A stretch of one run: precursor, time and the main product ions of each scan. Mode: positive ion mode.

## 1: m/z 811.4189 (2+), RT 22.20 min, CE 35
665.766 = 0.07
666.502 = 0.07
680.073 = 0.43
681.023 = 0.09
722.614 = 0.09
727.612 = 0.05
736.602 = 1.00
737.481 = 0.19
788.132 = 0.17
793.140 = 0.07
794.063 = 0.05
801.795 = 0.06
1065.471 = 0.07
1066.520 = 0.05
1164.530 = 0.15
1165.527 = 0.09
1221.570 = 0.06
1222.583 = 0.05

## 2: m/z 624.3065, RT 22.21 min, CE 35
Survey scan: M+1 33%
231.060 = 0.04
259.162 = 0.13
282.191 = 0.03
294.088 = 0.05
312.158 = 0.11
321.065 = 0.03
330.152 = 1.00
440.224 = 0.16
605.979 = 0.05

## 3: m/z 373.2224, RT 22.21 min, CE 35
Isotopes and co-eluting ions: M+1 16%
119.099 = 0.12
133.166 = 0.10
175.163 = 1.00
193.147 = 0.14
211.089 = 0.68
327.115 = 0.04
340.980 = 0.02
355.053 = 0.07
356.983 = 0.06

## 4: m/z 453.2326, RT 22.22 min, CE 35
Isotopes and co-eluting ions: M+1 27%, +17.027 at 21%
145.059 = 0.12
163.162 = 0.10
287.111 = 0.12
291.074 = 0.16
298.941 = 0.13
307.167 = 0.33
367.050 = 0.18
398.384 = 0.14
406.920 = 0.22
409.362 = 0.13
416.324 = 0.12
417.223 = 0.16
425.485 = 0.20
434.349 = 0.74
435.267 = 1.00
438.148 = 0.16
438.929 = 0.11
444.431 = 0.10

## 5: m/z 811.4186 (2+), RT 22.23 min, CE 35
666.102 = 0.13
679.753 = 0.31
680.512 = 0.27
722.656 = 0.11
727.769 = 0.04
736.591 = 1.00
737.460 = 0.20
788.124 = 0.19
789.029 = 0.07
792.913 = 0.04
793.613 = 0.09
801.681 = 0.08
994.447 = 0.04
1065.484 = 0.05
1164.523 = 0.16
1165.542 = 0.09
1221.500 = 0.06
1222.559 = 0.04

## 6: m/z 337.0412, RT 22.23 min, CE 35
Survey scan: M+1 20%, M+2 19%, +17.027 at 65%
117.053 = 0.05
122.956 = 0.10
152.987 = 0.04
155.044 = 0.05
183.012 = 0.07
197.021 = 1.00
201.135 = 0.04
212.967 = 0.10
214.035 = 0.06
214.801 = 0.46
227.043 = 0.03
252.984 = 0.03
263.062 = 0.05
277.040 = 0.06
283.003 = 0.05
301.058 = 0.28
318.926 = 0.62
321.036 = 0.11

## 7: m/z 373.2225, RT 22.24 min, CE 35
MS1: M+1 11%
119.121 = 0.10
164.170 = 0.04
175.170 = 1.00
193.049 = 0.14
211.124 = 0.74
313.246 = 0.06
327.119 = 0.04
329.134 = 0.02
337.161 = 0.02
341.323 = 0.03
344.895 = 0.02
355.072 = 0.16
356.961 = 0.07

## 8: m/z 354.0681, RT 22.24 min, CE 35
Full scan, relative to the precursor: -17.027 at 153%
225.033 = 0.05
267.023 = 0.04
279.181 = 0.06
293.755 = 0.08
296.147 = 0.06
298.140 = 0.05
309.238 = 0.02
309.936 = 0.05
311.871 = 0.05
318.240 = 0.03
325.853 = 0.05
326.899 = 0.03
335.198 = 0.05
336.169 = 0.11
337.881 = 1.00
339.072 = 0.27
340.232 = 0.02
344.652 = 0.02

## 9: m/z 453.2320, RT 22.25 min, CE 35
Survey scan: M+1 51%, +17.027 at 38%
162.992 = 0.32
208.997 = 0.13
290.848 = 0.36
295.158 = 0.36
307.042 = 0.40
332.008 = 0.25
367.304 = 0.16
392.830 = 0.25
404.906 = 0.17
406.928 = 0.52
408.039 = 0.22
409.175 = 0.17
410.720 = 0.23
416.903 = 0.16
434.350 = 0.82
435.137 = 1.00
438.082 = 0.15
439.072 = 0.40

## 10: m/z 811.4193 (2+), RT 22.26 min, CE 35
665.830 = 0.07
666.488 = 0.08
679.787 = 0.26
680.491 = 0.26
722.629 = 0.12
736.557 = 1.00
737.388 = 0.14
738.021 = 0.03
788.191 = 0.20
793.579 = 0.08
801.716 = 0.07
994.480 = 0.04
1065.485 = 0.06
1066.570 = 0.03
1164.543 = 0.15
1165.482 = 0.11
1221.632 = 0.07
1222.684 = 0.04

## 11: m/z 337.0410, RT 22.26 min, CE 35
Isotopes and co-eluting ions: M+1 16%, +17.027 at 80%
117.036 = 0.06
123.034 = 0.12
153.103 = 0.04
154.984 = 0.05
182.972 = 0.07
197.054 = 1.00
201.105 = 0.04
212.940 = 0.07
214.075 = 0.09
214.980 = 0.39
253.131 = 0.04
263.031 = 0.06
277.057 = 0.05
283.070 = 0.04
291.131 = 0.03
300.993 = 0.24
318.978 = 0.62
320.931 = 0.18

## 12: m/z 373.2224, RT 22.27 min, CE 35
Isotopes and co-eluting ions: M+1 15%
119.093 = 0.15
133.173 = 0.09
175.185 = 1.00
193.199 = 0.14
211.136 = 0.61
297.086 = 0.02
313.046 = 0.05
324.980 = 0.02
327.054 = 0.03
329.068 = 0.04
332.188 = 0.02
342.888 = 0.02
355.200 = 0.20
357.035 = 0.07
364.059 = 0.02

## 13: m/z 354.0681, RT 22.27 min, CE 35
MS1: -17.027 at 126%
267.109 = 0.09
281.157 = 0.03
281.925 = 0.02
294.144 = 0.11
295.022 = 0.03
297.749 = 0.07
307.202 = 0.03
310.212 = 0.05
312.085 = 0.05
323.068 = 0.04
330.788 = 0.02
335.328 = 0.09
336.181 = 0.13
336.959 = 0.04
338.031 = 1.00
339.093 = 0.37
345.196 = 0.02

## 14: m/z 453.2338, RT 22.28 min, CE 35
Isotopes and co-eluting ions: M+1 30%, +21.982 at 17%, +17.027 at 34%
265.316 = 0.14
281.087 = 0.14
287.000 = 0.21
291.278 = 0.52
293.871 = 0.11
306.930 = 0.63
321.116 = 0.36
330.177 = 0.18
344.184 = 0.13
367.024 = 0.23
379.394 = 0.23
407.160 = 0.18
409.053 = 0.53
424.824 = 0.48
430.691 = 0.12
434.664 = 1.00
435.338 = 0.69
438.056 = 0.54

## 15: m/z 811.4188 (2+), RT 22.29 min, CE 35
665.773 = 0.06
666.506 = 0.07
680.091 = 0.49
681.083 = 0.09
722.666 = 0.13
727.674 = 0.05
736.589 = 1.00
737.481 = 0.17
787.850 = 0.12
788.537 = 0.13
793.163 = 0.08
801.701 = 0.05
994.433 = 0.04
1065.548 = 0.07
1164.512 = 0.17
1165.464 = 0.10
1166.498 = 0.04
1221.608 = 0.06

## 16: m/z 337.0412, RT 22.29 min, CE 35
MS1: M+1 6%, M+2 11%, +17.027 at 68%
114.087 = 0.05
116.956 = 0.07
123.068 = 0.18
183.022 = 0.08
197.015 = 1.00
201.114 = 0.04
212.994 = 0.10
213.950 = 0.06
214.935 = 0.47
226.971 = 0.06
253.082 = 0.09
263.135 = 0.07
272.998 = 0.04
277.027 = 0.07
300.972 = 0.29
319.080 = 0.67
320.860 = 0.42
321.941 = 0.08

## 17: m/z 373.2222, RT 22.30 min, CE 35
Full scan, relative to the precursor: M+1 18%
119.079 = 0.08
133.132 = 0.14
147.097 = 0.04
175.114 = 1.00
193.063 = 0.18
211.024 = 0.59
313.153 = 0.05
314.321 = 0.03
315.034 = 0.03
327.148 = 0.06
341.142 = 0.04
344.310 = 0.03
345.242 = 0.03
355.014 = 0.47
356.375 = 0.07
357.107 = 0.17
358.266 = 0.04
363.998 = 0.06

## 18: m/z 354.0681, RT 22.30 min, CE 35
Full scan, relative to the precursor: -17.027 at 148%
267.116 = 0.04
293.357 = 0.04
294.105 = 0.08
295.268 = 0.02
310.133 = 0.03
311.951 = 0.03
323.128 = 0.07
325.999 = 0.05
335.179 = 0.04
336.166 = 0.05
336.926 = 0.07
337.968 = 1.00
339.064 = 0.18
341.140 = 0.02

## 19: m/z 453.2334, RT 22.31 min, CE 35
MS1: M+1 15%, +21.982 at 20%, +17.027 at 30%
228.925 = 0.34
243.053 = 0.26
275.095 = 0.27
291.249 = 0.91
306.971 = 0.35
351.709 = 0.36
363.889 = 0.18
366.275 = 0.30
375.139 = 0.18
379.239 = 0.17
396.942 = 0.36
398.390 = 0.33
407.012 = 0.44
411.250 = 0.28
424.371 = 0.27
425.126 = 0.20
434.271 = 0.48
435.129 = 1.00

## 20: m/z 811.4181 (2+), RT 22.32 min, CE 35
665.808 = 0.09
666.524 = 0.09
680.065 = 0.49
681.059 = 0.10
722.399 = 0.06
723.083 = 0.08
736.573 = 1.00
737.481 = 0.18
787.883 = 0.10
788.580 = 0.11
793.215 = 0.07
801.790 = 0.07
1065.546 = 0.08
1066.519 = 0.05
1164.525 = 0.16
1165.530 = 0.11
1221.550 = 0.07
1222.522 = 0.05

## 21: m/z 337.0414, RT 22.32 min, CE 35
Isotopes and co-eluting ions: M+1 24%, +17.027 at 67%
116.968 = 0.06
123.000 = 0.29
155.023 = 0.06
183.103 = 0.08
197.051 = 0.89
212.990 = 0.10
214.245 = 0.19
214.970 = 0.29
253.096 = 0.22
263.101 = 0.08
272.915 = 0.05
277.145 = 0.07
301.146 = 0.27
318.360 = 0.11
319.100 = 0.69
320.964 = 1.00
322.045 = 0.15
322.894 = 0.08

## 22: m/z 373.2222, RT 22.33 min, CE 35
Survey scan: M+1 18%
133.122 = 0.16
164.120 = 0.03
193.087 = 0.17
211.019 = 1.00
230.994 = 0.03
281.239 = 0.03
296.835 = 0.03
311.124 = 0.03
313.054 = 0.17
327.023 = 0.12
328.026 = 0.03
331.980 = 0.03
341.130 = 0.05
342.747 = 0.03
345.238 = 0.04
355.107 = 0.48
356.960 = 0.19
364.092 = 0.03

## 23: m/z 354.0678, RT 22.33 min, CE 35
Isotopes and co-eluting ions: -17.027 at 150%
267.193 = 0.02
293.321 = 0.02
294.028 = 0.04
309.952 = 0.02
312.111 = 0.03
324.725 = 0.02
335.118 = 0.02
336.142 = 0.06
337.935 = 1.00
339.072 = 0.24

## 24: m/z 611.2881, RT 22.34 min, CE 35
195.130 = 0.13
196.136 = 0.07
236.168 = 0.07
365.239 = 0.05
366.219 = 0.11
368.180 = 0.05
369.205 = 0.10
397.233 = 0.48
398.257 = 1.00
399.359 = 0.14
436.294 = 0.09
437.178 = 0.11
448.219 = 0.44
449.226 = 0.98
450.221 = 0.19
578.217 = 0.35
579.236 = 0.07
593.227 = 0.05

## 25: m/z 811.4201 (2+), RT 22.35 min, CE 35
665.895 = 0.09
666.787 = 0.08
680.074 = 0.49
681.019 = 0.12
722.615 = 0.13
736.623 = 1.00
737.468 = 0.19
787.867 = 0.12
788.611 = 0.12
793.231 = 0.09
794.011 = 0.04
801.720 = 0.07
1065.503 = 0.09
1066.563 = 0.05
1164.550 = 0.16
1165.555 = 0.09
1221.546 = 0.07
1222.570 = 0.05

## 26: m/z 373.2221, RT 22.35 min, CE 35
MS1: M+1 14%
119.115 = 0.14
133.086 = 0.11
175.222 = 1.00
193.149 = 0.25
211.166 = 0.82
276.921 = 0.03
283.171 = 0.03
285.059 = 0.03
300.852 = 0.04
312.874 = 0.05
327.156 = 0.03
328.697 = 0.03
331.293 = 0.03
341.124 = 0.06
354.668 = 0.09
355.333 = 0.28
357.235 = 0.12
364.431 = 0.04

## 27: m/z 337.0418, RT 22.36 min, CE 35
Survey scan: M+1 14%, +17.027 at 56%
293.016 = 0.02
308.944 = 0.02
318.279 = 0.04
319.044 = 0.04
320.932 = 1.00
321.997 = 0.12
323.005 = 0.05

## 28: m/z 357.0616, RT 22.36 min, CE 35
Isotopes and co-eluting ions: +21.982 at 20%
325.039 = 0.11
339.048 = 1.00
340.960 = 0.14

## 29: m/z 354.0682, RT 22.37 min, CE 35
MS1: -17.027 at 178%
310.094 = 0.04
325.105 = 0.03
326.128 = 0.03
335.084 = 0.03
335.983 = 0.07
336.929 = 0.07
337.969 = 1.00
339.001 = 0.23

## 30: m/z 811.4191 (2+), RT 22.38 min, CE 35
666.045 = 0.12
679.791 = 0.23
680.401 = 0.22
681.080 = 0.08
722.643 = 0.12
736.574 = 1.00
737.505 = 0.24
787.921 = 0.10
788.758 = 0.12
793.319 = 0.06
801.756 = 0.05
994.497 = 0.04
1065.525 = 0.07
1066.530 = 0.05
1164.521 = 0.16
1165.578 = 0.09
1221.630 = 0.07
1222.534 = 0.04

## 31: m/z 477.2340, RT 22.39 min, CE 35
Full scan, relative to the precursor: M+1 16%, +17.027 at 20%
211.196 = 0.14
229.197 = 0.33
315.145 = 0.16
355.724 = 0.12
387.158 = 0.13
412.855 = 0.10
417.175 = 0.11
422.481 = 0.07
423.325 = 0.13
431.156 = 0.22
433.105 = 0.16
440.278 = 0.07
440.928 = 0.40
458.472 = 0.48
459.132 = 1.00
460.545 = 0.07
461.694 = 0.08
468.403 = 0.07

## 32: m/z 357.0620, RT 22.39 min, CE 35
325.024 = 0.12
339.079 = 1.00
341.012 = 0.14

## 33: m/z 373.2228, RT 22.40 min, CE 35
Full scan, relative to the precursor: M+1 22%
119.085 = 0.16
164.108 = 0.05
175.215 = 1.00
192.185 = 0.03
193.163 = 0.19
211.209 = 0.67
313.078 = 0.08
327.057 = 0.07
331.244 = 0.06
337.179 = 0.06
341.178 = 0.13
345.021 = 0.06
350.738 = 0.05
355.101 = 0.46
356.275 = 0.09
357.065 = 0.24
360.887 = 0.05
364.114 = 0.03

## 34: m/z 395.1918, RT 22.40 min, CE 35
173.127 = 0.16
205.187 = 0.12
249.999 = 0.12
310.976 = 0.16
323.002 = 0.20
339.077 = 0.27
347.265 = 0.14
349.987 = 0.12
352.914 = 0.21
359.004 = 0.25
366.266 = 0.24
367.295 = 0.33
368.192 = 0.17
373.907 = 0.18
377.110 = 0.93
378.827 = 1.00
380.006 = 0.75
380.951 = 0.88

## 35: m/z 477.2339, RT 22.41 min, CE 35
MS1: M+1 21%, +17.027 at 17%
175.099 = 0.06
211.163 = 0.29
228.899 = 0.23
231.002 = 0.05
273.142 = 0.02
315.323 = 0.04
337.091 = 0.02
386.128 = 0.02
395.234 = 0.03
423.011 = 0.18
431.133 = 0.03
440.373 = 0.17
440.981 = 0.53
458.114 = 0.13
458.927 = 1.00
460.369 = 0.03
467.348 = 0.03
468.268 = 0.03

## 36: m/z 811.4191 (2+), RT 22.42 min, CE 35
666.234 = 0.14
679.870 = 0.28
680.532 = 0.24
722.643 = 0.10
728.090 = 0.03
736.575 = 1.00
737.537 = 0.12
788.126 = 0.17
788.937 = 0.04
793.562 = 0.08
801.707 = 0.06
994.413 = 0.03
1065.497 = 0.07
1066.506 = 0.03
1164.546 = 0.16
1165.566 = 0.09
1221.564 = 0.06
1222.597 = 0.03

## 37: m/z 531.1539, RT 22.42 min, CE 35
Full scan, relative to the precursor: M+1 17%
445.136 = 0.09
469.190 = 0.03
487.078 = 1.00

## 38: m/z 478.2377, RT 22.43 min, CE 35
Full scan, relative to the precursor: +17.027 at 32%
292.251 = 0.26
298.209 = 0.14
305.359 = 0.22
331.005 = 0.17
339.012 = 0.21
349.226 = 0.17
359.401 = 0.17
406.417 = 0.14
415.511 = 0.25
419.277 = 0.26
431.952 = 0.36
442.061 = 0.21
443.119 = 0.17
450.345 = 0.15
454.289 = 0.53
459.732 = 0.61
460.332 = 1.00
468.915 = 0.14

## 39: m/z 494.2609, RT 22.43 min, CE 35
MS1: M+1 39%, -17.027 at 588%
166.180 = 0.15
294.204 = 0.18
312.235 = 0.56
314.378 = 0.13
330.196 = 1.00
331.211 = 0.09
332.190 = 0.23
431.255 = 0.11
432.255 = 0.08
448.145 = 0.12
450.155 = 0.15
451.033 = 0.08
458.240 = 0.35
462.066 = 0.40
465.085 = 0.13
476.168 = 0.82
476.935 = 0.20
484.583 = 0.09

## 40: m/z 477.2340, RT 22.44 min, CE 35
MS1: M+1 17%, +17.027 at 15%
175.219 = 0.07
193.103 = 0.11
211.151 = 0.28
229.154 = 0.18
231.040 = 0.05
315.257 = 0.04
397.274 = 0.04
423.101 = 0.26
431.229 = 0.04
438.823 = 0.02
440.439 = 0.26
441.117 = 0.85
458.282 = 0.15
458.988 = 1.00
462.259 = 0.02
465.678 = 0.02

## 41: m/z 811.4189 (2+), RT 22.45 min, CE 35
665.763 = 0.06
666.561 = 0.10
680.090 = 0.56
681.013 = 0.10
722.623 = 0.13
727.673 = 0.05
736.616 = 1.00
737.503 = 0.22
788.154 = 0.19
793.036 = 0.09
793.992 = 0.06
1065.485 = 0.07
1066.553 = 0.06
1164.545 = 0.18
1165.540 = 0.09
1166.581 = 0.05
1221.587 = 0.07
1222.578 = 0.06

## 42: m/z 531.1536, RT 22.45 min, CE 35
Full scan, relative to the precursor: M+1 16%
445.187 = 0.08
469.029 = 0.03
487.140 = 1.00

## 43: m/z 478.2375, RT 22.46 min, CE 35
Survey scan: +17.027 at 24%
229.157 = 0.06
305.264 = 0.19
339.186 = 0.12
358.840 = 0.11
393.942 = 0.07
406.964 = 0.10
419.417 = 0.07
422.121 = 0.11
424.223 = 0.08
432.110 = 0.30
440.442 = 0.11
442.108 = 0.20
454.212 = 0.24
459.484 = 0.16
460.208 = 1.00
462.829 = 0.21
468.876 = 0.25
469.853 = 0.11

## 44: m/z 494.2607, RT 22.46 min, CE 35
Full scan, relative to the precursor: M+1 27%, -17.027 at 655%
186.167 = 0.09
312.128 = 0.19
329.146 = 0.09
330.213 = 0.63
332.394 = 0.14
418.054 = 0.10
440.192 = 0.17
444.117 = 0.12
448.279 = 0.16
450.132 = 0.18
452.665 = 0.13
458.415 = 0.27
462.038 = 0.49
466.091 = 0.22
476.129 = 1.00
477.049 = 0.25
484.912 = 0.11
486.593 = 0.10

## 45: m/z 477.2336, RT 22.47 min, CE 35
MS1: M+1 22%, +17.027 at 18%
175.208 = 0.03
193.234 = 0.07
211.223 = 0.44
229.043 = 0.19
231.006 = 0.04
249.135 = 0.02
305.241 = 0.05
393.114 = 0.03
397.256 = 0.04
422.462 = 0.05
423.212 = 0.20
431.156 = 0.03
440.223 = 0.10
441.107 = 1.00
449.026 = 0.02
458.405 = 0.20
459.005 = 0.94

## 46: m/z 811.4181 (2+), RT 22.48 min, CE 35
666.098 = 0.15
680.119 = 0.51
681.174 = 0.08
722.638 = 0.13
728.156 = 0.04
736.604 = 1.00
737.498 = 0.22
788.080 = 0.18
789.107 = 0.06
793.200 = 0.09
793.856 = 0.04
801.369 = 0.04
801.999 = 0.07
1065.474 = 0.07
1066.507 = 0.04
1164.541 = 0.17
1165.584 = 0.11
1221.584 = 0.07

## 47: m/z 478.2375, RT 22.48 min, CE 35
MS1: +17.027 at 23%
286.123 = 0.09
301.157 = 0.11
305.127 = 0.16
350.028 = 0.09
357.029 = 0.10
363.939 = 0.16
391.081 = 0.11
397.156 = 0.10
432.174 = 0.11
434.313 = 0.17
441.817 = 0.13
442.457 = 0.10
446.246 = 0.09
450.345 = 0.09
454.026 = 0.22
459.486 = 0.43
460.223 = 1.00
469.104 = 0.21

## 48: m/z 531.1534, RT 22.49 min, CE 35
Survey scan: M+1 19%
445.189 = 0.08
469.114 = 0.03
487.055 = 1.00

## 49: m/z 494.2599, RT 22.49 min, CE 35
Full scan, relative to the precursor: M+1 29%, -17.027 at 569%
301.217 = 0.12
312.272 = 0.11
320.167 = 0.09
330.222 = 0.15
332.138 = 0.17
389.117 = 0.11
396.210 = 0.11
416.425 = 0.10
440.502 = 0.12
444.074 = 0.22
448.081 = 0.25
450.474 = 0.12
458.367 = 0.36
462.160 = 0.57
466.381 = 0.14
476.074 = 1.00
476.733 = 0.22
484.820 = 0.17

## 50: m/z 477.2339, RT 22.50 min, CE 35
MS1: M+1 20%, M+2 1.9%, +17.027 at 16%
175.147 = 0.07
193.223 = 0.05
211.087 = 0.33
229.028 = 0.17
277.201 = 0.03
386.887 = 0.04
390.280 = 0.03
417.138 = 0.03
423.038 = 0.22
431.151 = 0.08
433.227 = 0.04
440.340 = 0.16
441.032 = 0.65
445.272 = 0.04
458.282 = 0.30
459.023 = 1.00
461.375 = 0.06
467.561 = 0.03

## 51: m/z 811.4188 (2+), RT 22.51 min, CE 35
666.073 = 0.13
680.110 = 0.52
681.102 = 0.09
722.365 = 0.07
722.984 = 0.10
727.702 = 0.06
736.571 = 1.00
737.529 = 0.17
788.100 = 0.17
789.130 = 0.04
793.225 = 0.09
794.145 = 0.05
801.737 = 0.07
1065.528 = 0.07
1164.537 = 0.17
1165.548 = 0.12
1221.560 = 0.05
1222.591 = 0.05

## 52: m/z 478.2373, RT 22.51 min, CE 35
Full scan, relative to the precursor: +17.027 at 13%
190.840 = 0.09
212.192 = 0.10
375.319 = 0.09
386.149 = 0.15
390.205 = 0.21
418.977 = 0.23
430.222 = 0.13
432.120 = 0.20
434.145 = 0.20
442.109 = 0.34
443.026 = 0.20
450.125 = 0.19
450.987 = 0.10
453.942 = 0.21
456.183 = 0.17
460.160 = 1.00
463.260 = 0.21
468.765 = 0.21

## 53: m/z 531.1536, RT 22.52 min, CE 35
445.118 = 0.08
469.115 = 0.03
487.113 = 1.00

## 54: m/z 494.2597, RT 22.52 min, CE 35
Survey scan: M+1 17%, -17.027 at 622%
228.809 = 0.08
312.275 = 0.10
331.079 = 0.08
332.319 = 0.11
371.075 = 0.08
404.392 = 0.12
413.032 = 0.10
434.103 = 0.09
444.231 = 0.17
444.872 = 0.09
447.733 = 0.10
453.034 = 0.12
458.148 = 0.25
462.275 = 0.79
466.141 = 0.15
476.276 = 1.00
477.088 = 0.44
485.000 = 0.18

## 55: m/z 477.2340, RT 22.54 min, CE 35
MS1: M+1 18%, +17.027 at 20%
175.215 = 0.10
211.209 = 0.28
229.200 = 0.23
305.272 = 0.10
315.165 = 0.09
345.194 = 0.06
356.130 = 0.08
389.236 = 0.08
390.730 = 0.11
397.146 = 0.12
411.000 = 0.06
417.145 = 0.06
423.133 = 0.15
440.199 = 0.13
440.999 = 0.86
458.389 = 0.29
459.009 = 1.00
468.212 = 0.10

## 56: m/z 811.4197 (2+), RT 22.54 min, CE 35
666.037 = 0.14
680.116 = 0.45
681.095 = 0.09
722.425 = 0.07
723.078 = 0.07
727.635 = 0.05
736.602 = 1.00
737.503 = 0.21
787.816 = 0.09
788.514 = 0.12
793.149 = 0.08
801.736 = 0.07
994.518 = 0.05
1065.529 = 0.08
1164.551 = 0.17
1165.541 = 0.10
1221.620 = 0.07
1222.644 = 0.05

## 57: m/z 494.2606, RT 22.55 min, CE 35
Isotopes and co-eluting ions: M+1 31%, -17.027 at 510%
332.336 = 0.09
357.210 = 0.07
358.072 = 0.09
370.332 = 0.06
412.661 = 0.08
444.204 = 0.21
448.236 = 0.14
450.322 = 0.10
453.404 = 0.08
458.213 = 0.16
458.863 = 0.10
462.051 = 0.61
466.534 = 0.07
468.847 = 0.07
476.151 = 1.00
477.079 = 0.19
485.247 = 0.09
486.117 = 0.07

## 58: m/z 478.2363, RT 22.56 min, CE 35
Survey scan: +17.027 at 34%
315.858 = 0.23
321.264 = 0.11
347.153 = 0.40
347.816 = 0.11
353.091 = 0.13
396.395 = 0.09
419.030 = 0.09
424.151 = 0.14
425.074 = 0.08
430.025 = 0.08
432.044 = 0.15
442.675 = 0.61
454.353 = 0.18
460.115 = 1.00
461.286 = 0.15
463.082 = 0.14
468.994 = 0.21
469.739 = 0.19

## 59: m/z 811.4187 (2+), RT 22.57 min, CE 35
666.063 = 0.11
680.070 = 0.51
680.980 = 0.10
722.336 = 0.06
723.016 = 0.10
736.571 = 1.00
737.494 = 0.21
787.868 = 0.11
788.574 = 0.12
793.233 = 0.07
794.071 = 0.05
801.587 = 0.07
994.503 = 0.05
1065.528 = 0.06
1164.563 = 0.16
1165.468 = 0.09
1221.562 = 0.06
1222.585 = 0.04

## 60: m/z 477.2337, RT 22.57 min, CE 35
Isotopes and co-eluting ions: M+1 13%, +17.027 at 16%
211.015 = 0.28
229.087 = 0.53
270.228 = 0.11
273.215 = 0.14
297.079 = 0.11
315.150 = 0.14
380.276 = 0.10
386.751 = 0.14
391.209 = 0.11
395.690 = 0.10
417.279 = 0.14
431.151 = 0.29
433.115 = 0.16
440.052 = 0.35
441.122 = 0.43
446.490 = 0.13
459.242 = 1.00
462.905 = 0.11

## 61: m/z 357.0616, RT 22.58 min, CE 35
325.028 = 0.11
339.033 = 1.00
340.958 = 0.14

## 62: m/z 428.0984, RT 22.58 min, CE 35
162.002 = 0.04
179.036 = 0.11
202.108 = 0.08
219.148 = 1.00
251.138 = 0.09
266.179 = 0.03
298.982 = 0.64
308.130 = 0.07
348.129 = 0.32
353.026 = 0.10
380.102 = 0.04
409.245 = 0.03
410.225 = 0.06
411.898 = 0.06
413.031 = 0.02

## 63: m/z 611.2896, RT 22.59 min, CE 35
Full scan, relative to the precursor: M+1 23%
195.154 = 0.13
196.115 = 0.06
236.158 = 0.07
365.216 = 0.07
366.207 = 0.12
368.253 = 0.06
369.212 = 0.08
397.228 = 0.46
398.223 = 0.95
399.291 = 0.18
436.309 = 0.09
437.151 = 0.12
448.232 = 0.43
449.227 = 1.00
450.187 = 0.18
578.358 = 0.27
579.279 = 0.09
593.289 = 0.05

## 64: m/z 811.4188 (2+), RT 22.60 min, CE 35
665.875 = 0.10
666.636 = 0.07
680.077 = 0.45
680.984 = 0.09
722.610 = 0.10
727.646 = 0.04
736.564 = 1.00
737.478 = 0.23
787.825 = 0.12
788.541 = 0.15
793.157 = 0.07
801.768 = 0.07
994.378 = 0.05
1065.517 = 0.08
1164.510 = 0.19
1165.503 = 0.10
1221.575 = 0.07
1222.549 = 0.05

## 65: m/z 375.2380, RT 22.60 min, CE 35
212.871 = 0.10
293.996 = 0.09
307.924 = 1.00
315.038 = 0.09
326.831 = 0.11
329.198 = 0.09
331.304 = 0.17
337.865 = 0.07
338.924 = 0.11
343.024 = 0.14
347.007 = 0.14
352.200 = 0.40
352.827 = 0.23
357.092 = 0.40
358.315 = 0.11
359.001 = 0.17
361.211 = 0.22
361.834 = 0.12

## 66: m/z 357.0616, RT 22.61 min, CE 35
325.130 = 0.10
339.065 = 1.00
340.980 = 0.14

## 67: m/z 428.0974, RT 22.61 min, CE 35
162.138 = 0.05
179.055 = 0.09
201.999 = 0.08
219.141 = 1.00
251.127 = 0.13
266.219 = 0.04
284.131 = 0.02
298.936 = 0.63
308.064 = 0.08
348.169 = 0.28
353.031 = 0.09
380.181 = 0.04
410.230 = 0.05

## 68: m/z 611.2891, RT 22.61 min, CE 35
195.106 = 0.14
196.070 = 0.06
236.179 = 0.05
365.262 = 0.04
366.268 = 0.12
368.270 = 0.05
369.293 = 0.08
397.251 = 0.40
398.254 = 0.94
399.279 = 0.14
436.260 = 0.09
437.191 = 0.12
448.171 = 0.38
449.190 = 1.00
450.181 = 0.18
578.313 = 0.29
579.294 = 0.07
593.183 = 0.05

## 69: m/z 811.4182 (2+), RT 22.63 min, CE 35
666.101 = 0.14
680.112 = 0.56
681.065 = 0.10
722.303 = 0.07
723.070 = 0.10
736.586 = 1.00
737.380 = 0.18
787.879 = 0.09
788.506 = 0.19
793.093 = 0.08
801.936 = 0.07
994.354 = 0.05
1065.496 = 0.08
1164.538 = 0.18
1165.493 = 0.12
1166.633 = 0.05
1221.508 = 0.05
1222.629 = 0.05

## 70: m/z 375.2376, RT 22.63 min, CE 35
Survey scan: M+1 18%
177.162 = 0.49
192.996 = 0.17
213.183 = 0.15
221.178 = 0.13
269.035 = 0.27
273.011 = 0.14
308.087 = 1.00
328.923 = 0.14
331.067 = 0.36
338.255 = 0.17
339.313 = 0.23
352.191 = 0.33
352.883 = 0.34
357.207 = 0.72
359.204 = 0.47
361.887 = 0.14
366.005 = 0.20
366.907 = 0.16

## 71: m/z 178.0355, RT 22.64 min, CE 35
83.096 = 0.03
88.115 = 0.02
95.099 = 0.28
107.094 = 0.38
108.112 = 0.11
109.113 = 0.09
110.146 = 0.03
121.103 = 1.00
122.162 = 0.32
135.120 = 0.32
145.041 = 0.04
146.147 = 0.21
149.124 = 0.18
150.143 = 0.08
157.162 = 0.04
160.144 = 0.04
165.978 = 0.02

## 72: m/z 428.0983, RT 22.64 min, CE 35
179.068 = 0.08
202.191 = 0.06
219.158 = 1.00
251.198 = 0.12
264.181 = 0.04
265.002 = 0.05
266.052 = 0.38
283.952 = 0.09
298.966 = 0.58
308.054 = 0.10
326.108 = 0.07
348.114 = 0.30
353.150 = 0.11
379.982 = 0.04
409.390 = 0.07
410.144 = 0.13
412.045 = 0.04
412.886 = 0.04

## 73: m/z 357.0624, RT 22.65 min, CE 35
325.084 = 0.11
339.020 = 1.00
340.942 = 0.14

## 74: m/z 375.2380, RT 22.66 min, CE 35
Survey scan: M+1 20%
121.056 = 0.07
201.019 = 0.09
239.052 = 0.11
269.248 = 0.07
303.045 = 0.08
308.057 = 1.00
314.944 = 0.09
329.238 = 0.28
331.165 = 0.30
334.147 = 0.15
342.992 = 0.14
346.934 = 0.56
352.360 = 0.56
357.152 = 0.50
358.976 = 0.55
359.942 = 0.16
361.222 = 0.12
366.012 = 0.10

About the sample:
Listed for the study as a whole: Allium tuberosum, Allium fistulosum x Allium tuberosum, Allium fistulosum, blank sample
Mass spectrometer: LTQ-FT (Thermo Fisher Scientific)
Run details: cultivar: Kinumidori; organism: Allium tuberosum; tissue: leaf
Project: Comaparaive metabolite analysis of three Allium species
